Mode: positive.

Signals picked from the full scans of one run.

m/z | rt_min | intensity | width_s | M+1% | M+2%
338.338 | 15.45 | 3.2e1 | 8 | - | -
165.993 | 15.45 | 3.2e1 | 8 | - | -
103.959 | 15.45 | 2.8e1 | 5 | - | -
605.582 | 15.45 | 2.3e1 | 5 | - | -
537.509 | 15.45 | 2.1e1 | 4 | - | -
670.621 | 15.45 | 1.8e1 | 4 | - | -
584.459 | 15.45 | 1.7e1 | 4 | - | -
492.445 | 15.45 | 1.3e1 | 3 | - | -
506.245 | 15.45 | 9.1e0 | 5 | - | -
178.994 | 15.45 | 9.1e0 | 6 | - | -
223.990 | 15.46 | 4.7e1 | 7 | - | -
582.596 | 15.46 | 3.2e1 | 6 | - | -
637.634 | 15.46 | 2.1e1 | 5 | - | -
509.480 | 15.46 | 2.1e1 | 9 | - | -
659.594 | 15.46 | 1.6e1 | 5 | - | -
592.575 | 15.47 | 4.8e1 | 8 | - | -
644.601 | 15.47 | 3.6e1 | 11 | - | -
631.582 | 15.47 | 1.8e1 | 8 | - | -
102.505 | 15.47 | 9.9e0 | 8 | - | -
640.600 | 15.47 | 2.2e1 | 2 | - | -
513.523 | 15.47 | 1.5e1 | 2 | - | -
668.624 | 15.47 | 1.5e1 | 2 | - | -
696.643 | 15.47 | 1.1e1 | 4 | - | -
618.586 | 15.48 | 3.4e1 | 6 | - | -
541.206 | 15.48 | 2.9e1 | 6 | - | -
619.599 | 15.48 | 2.6e1 | 4 | - | -
587.528 | 15.48 | 1.5e1 | 5 | - | -
639.143 | 15.48 | 1.1e1 | 3 | - | -
554.559 | 15.49 | 4.7e1 | 14 | - | -
594.592 | 15.49 | 4.2e1 | 10 | - | -
498.492 | 15.49 | 2.7e1 | 4 | - | -
313.904 | 15.49 | 2.2e1 | 5 | - | -
540.543 | 15.50 | 4.4e1 | 21 | - | -
602.556 | 15.50 | 3.8e1 | 5 | - | -
508.486 | 15.50 | 3.7e1 | 7 | - | -
635.622 | 15.50 | 2.7e1 | 12 | - | -
494.809 | 15.50 | 1.8e1 | 5 | - | -
470.473 | 15.50 | 1.6e1 | 3 | - | -
187.981 | 15.50 | 7.1e0 | 6 | - | -
632.598 | 15.51 | 3.1e1 | 9 | - | -
581.571 | 15.51 | 2.7e1 | 6 | - | -
677.674 | 15.51 | 1.9e1 | 9 | - | -
100.953 | 15.51 | 1.7e1 | 4 | - | -
730.676 | 15.51 | 1.3e1 | 4 | - | -
728.704 | 15.51 | 1.1e1 | 3 | - | -
538.527 | 15.52 | 5.2e1 | 14 | 54 | -
520.483 | 15.52 | 3.5e1 | 9 | - | -
628.578 | 15.52 | 2.7e1 | 9 | - | -
542.551 | 15.52 | 2.3e1 | 4 | - | -
599.517 | 15.52 | 2.3e1 | 5 | - | -
575.525 | 15.52 | 2.2e1 | 17 | - | -
688.677 | 15.52 | 2.2e1 | 7 | - | -
185.990 | 15.52 | 1.1e1 | 6 | - | -
510.495 | 15.53 | 4.6e1 | 10 | - | -
646.620 | 15.53 | 4.3e1 | 22 | - | -
556.569 | 15.53 | 2.5e1 | 10 | - | -
102.085 | 15.53 | 1.2e1 | 4 | - | -
501.360 | 15.53 | 1.1e1 | 6 | - | -
595.587 | 15.53 | 3.1e1 | 10 | - | -
638.644 | 15.53 | 2.9e1 | 6 | - | -
927.232 | 15.53 | 2.5e1 | 10 | - | -
112.087 | 15.53 | 2.1e1 | 5 | - | -
617.573 | 15.53 | 2.0e1 | 7 | - | -
558.497 | 15.53 | 1.9e1 | 10 | - | -
519.477 | 15.53 | 1.1e1 | 4 | - | -
660.640 | 15.54 | 3.9e1 | 6 | - | -
619.580 | 15.54 | 3.6e1 | 8 | - | -
165.991 | 15.54 | 3.4e1 | 6 | - | -
581.584 | 15.54 | 2.7e1 | 10 | - | -
537.517 | 15.54 | 2.7e1 | 5 | - | -
182.188 | 15.54 | 2.1e1 | 6 | - | -
654.577 | 15.54 | 1.7e1 | 3 | - | -
105.958 | 15.54 | 1.2e1 | 9 | - | -
125.967 | 15.54 | 8.1e0 | 4 | - | -
250.180 | 15.54 | 8.1e0 | 5 | - | -
182.967 | 15.55 | 4.8e1 | 5 | - | -
526.527 | 15.55 | 4.5e1 | 6 | - | -
579.539 | 15.55 | 2.3e1 | 4 | - | -
103.957 | 15.55 | 2.1e1 | 5 | - | -
456.448 | 15.55 | 1.7e1 | 6 | - | -
716.197 | 15.55 | 1.2e1 | 3 | - | -
624.616 | 15.56 | 3.8e1 | 5 | - | -
671.618 | 15.56 | 1.8e1 | 3 | - | -
583.595 | 15.56 | 1.7e1 | 3 | - | -
449.269 | 15.56 | 1.4e1 | 3 | - | -
245.883 | 15.57 | 3.9e1 | 4 | - | -
674.642 | 15.57 | 2.9e1 | 3 | - | -
647.623 | 15.57 | 2.0e1 | 3 | - | -
601.540 | 15.57 | 1.5e1 | 3 | - | -
608.603 | 15.58 | 5.3e1 | 18 | - | -
618.589 | 15.58 | 4.4e1 | 9 | - | -
648.641 | 15.58 | 3.8e1 | 3 | - | -
551.528 | 15.58 | 3.4e1 | 9 | - | -
591.561 | 15.58 | 2.7e1 | 6 | - | -
642.593 | 15.58 | 2.3e1 | 7 | - | -
579.552 | 15.58 | 3.5e1 | 3 | - | -
605.574 | 15.58 | 3.4e1 | 14 | - | -
560.516 | 15.58 | 2.9e1 | 4 | - | -
100.959 | 15.58 | 2.1e1 | 3 | - | -
527.532 | 15.58 | 1.7e1 | 4 | - | -
136.028 | 15.58 | 9.1e0 | 5 | - | -
562.527 | 15.59 | 5.4e1 | 29 | - | -
532.476 | 15.59 | 2.9e1 | 4 | - | -
583.590 | 15.59 | 2.6e1 | 6 | - | -
684.648 | 15.59 | 1.8e1 | 14 | - | -
512.415 | 15.59 | 1.1e1 | 6 | - | -
699.650 | 15.59 | 1.0e1 | 4 | - | -
658.620 | 15.60 | 2.9e1 | 5 | - | -
401.284 | 15.60 | 1.9e1 | 8 | - | -
371.279 | 15.60 | 1.3e1 | 5 | - | -
751.525 | 15.60 | 1.1e1 | 4 | - | -
662.653 | 15.61 | 4.3e1 | 12 | - | -
715.179 | 15.61 | 1.9e1 | 3 | - | -
634.613 | 15.62 | 5.2e1 | 11 | - | -
590.558 | 15.62 | 4.5e1 | 6 | - | -
650.654 | 15.62 | 3.6e1 | 6 | - | -
512.518 | 15.62 | 3.4e1 | 7 | - | -
245.880 | 15.62 | 3.3e1 | 12 | - | -
509.482 | 15.62 | 1.7e1 | 6 | - | -
580.565 | 15.63 | 4.6e1 | 4 | - | -
539.540 | 15.63 | 2.8e1 | 4 | - | -
142.991 | 15.63 | 2.7e1 | 11 | - | -
525.506 | 15.63 | 2.5e1 | 8 | - | -
617.564 | 15.63 | 2.4e1 | 4 | - | -
609.613 | 15.63 | 2.1e1 | 6 | - | -
680.686 | 15.63 | 2.0e1 | 6 | - | -
541.201 | 15.63 | 1.9e1 | 4 | - | -
696.622 | 15.63 | 1.4e1 | 5 | - | -
438.384 | 15.63 | 1.3e1 | 6 | - | -
690.669 | 15.64 | 2.6e1 | 6 | - | -
165.991 | 15.64 | 2.4e1 | 4 | - | -
244.888 | 15.64 | 9.3e0 | 4 | - | -
583.477 | 15.64 | 7.1e0 | 4 | - | -
660.624 | 15.64 | 3.6e1 | 4 | - | -
664.679 | 15.64 | 3.2e1 | 4 | - | -
494.472 | 15.64 | 2.8e1 | 4 | - | -
506.464 | 15.64 | 2.3e1 | 4 | - | -
138.982 | 15.64 | 2.2e1 | 4 | - | -
533.480 | 15.64 | 1.4e1 | 3 | - | -
454.434 | 15.64 | 1.0e1 | 7 | - | -
526.531 | 15.65 | 3.7e1 | 8 | - | -
700.677 | 15.65 | 2.2e1 | 8 | - | -
715.192 | 15.65 | 2.1e1 | 3 | - | -
493.432 | 15.65 | 7.3e0 | 2 | - | -
616.576 | 15.66 | 3.4e1 | 7 | - | -
572.504 | 15.66 | 3.1e1 | 5 | - | -
525.521 | 15.66 | 2.4e1 | 6 | - | -
542.552 | 15.66 | 2.2e1 | 3 | - | -
401.284 | 15.66 | 1.9e1 | 8 | - | -
110.019 | 15.66 | 1.6e1 | 5 | - | -
538.526 | 15.67 | 5.4e1 | 4 | - | -
622.613 | 15.67 | 5.1e1 | 5 | - | -
581.576 | 15.67 | 3.8e1 | 6 | - | -
146.980 | 15.67 | 3.0e1 | 6 | - | -
688.662 | 15.67 | 2.3e1 | 4 | - | -
492.447 | 15.67 | 2.0e1 | 5 | - | -
117.961 | 15.67 | 1.6e1 | 5 | - | -
685.642 | 15.67 | 7.2e0 | 4 | - | -
113.516 | 15.67 | 7.1e0 | 4 | - | -
582.590 | 15.68 | 4.1e1 | 7 | - | -
534.500 | 15.68 | 3.7e1 | 13 | - | -
621.599 | 15.68 | 3.4e1 | 14 | - | -
589.532 | 15.68 | 2.5e1 | 5 | - | -
577.536 | 15.68 | 2.5e1 | 4 | - | -
587.520 | 15.68 | 1.4e1 | 5 | - | -
524.514 | 15.69 | 4.9e1 | 23 | - | -
663.648 | 15.69 | 2.0e1 | 3 | - | -
703.689 | 15.69 | 1.9e1 | 5 | - | -
607.589 | 15.69 | 3.5e1 | 4 | - | -
619.610 | 15.69 | 3.3e1 | 4 | - | -
482.465 | 15.69 | 2.6e1 | 5 | - | -
647.633 | 15.69 | 1.9e1 | 4 | - | -
526.410 | 15.69 | 9.3e0 | 5 | - | -
596.601 | 15.70 | 5.0e1 | 3 | - | -
594.594 | 15.70 | 5.0e1 | 6 | - | -
540.552 | 15.70 | 4.4e1 | 8 | - | -
510.496 | 15.70 | 4.2e1 | 12 | - | -
616.562 | 15.70 | 4.1e1 | 4 | - | -
600.533 | 15.70 | 3.5e1 | 7 | - | -
284.917 | 15.70 | 3.1e1 | 9 | - | -
658.606 | 15.70 | 3.1e1 | 2 | - | -
422.306 | 15.70 | 2.4e1 | 13 | - | -
704.693 | 15.70 | 2.0e1 | 6 | - | -
575.542 | 15.70 | 2.0e1 | 5 | - | -
684.631 | 15.70 | 1.6e1 | 2 | - | -
654.595 | 15.70 | 1.5e1 | 4 | - | -
670.593 | 15.70 | 1.2e1 | 4 | - | -
455.419 | 15.70 | 1.2e1 | 3 | - | -
536.511 | 15.71 | 5.4e1 | 23 | - | -
589.554 | 15.71 | 2.5e1 | 5 | - | -
484.397 | 15.71 | 2.1e1 | 5 | - | -
228.196 | 15.71 | 1.4e1 | 3 | - | -
582.577 | 15.72 | 5.0e1 | 5 | - | -
648.630 | 15.72 | 4.4e1 | 11 | - | -
602.556 | 15.72 | 3.9e1 | 7 | - | -
553.542 | 15.72 | 3.4e1 | 6 | - | -
601.539 | 15.72 | 2.2e1 | 7 | - | -
569.574 | 15.72 | 2.1e1 | 4 | - | -
716.689 | 15.72 | 1.8e1 | 5 | - | -
114.018 | 15.72 | 1.4e1 | 4 | - | -
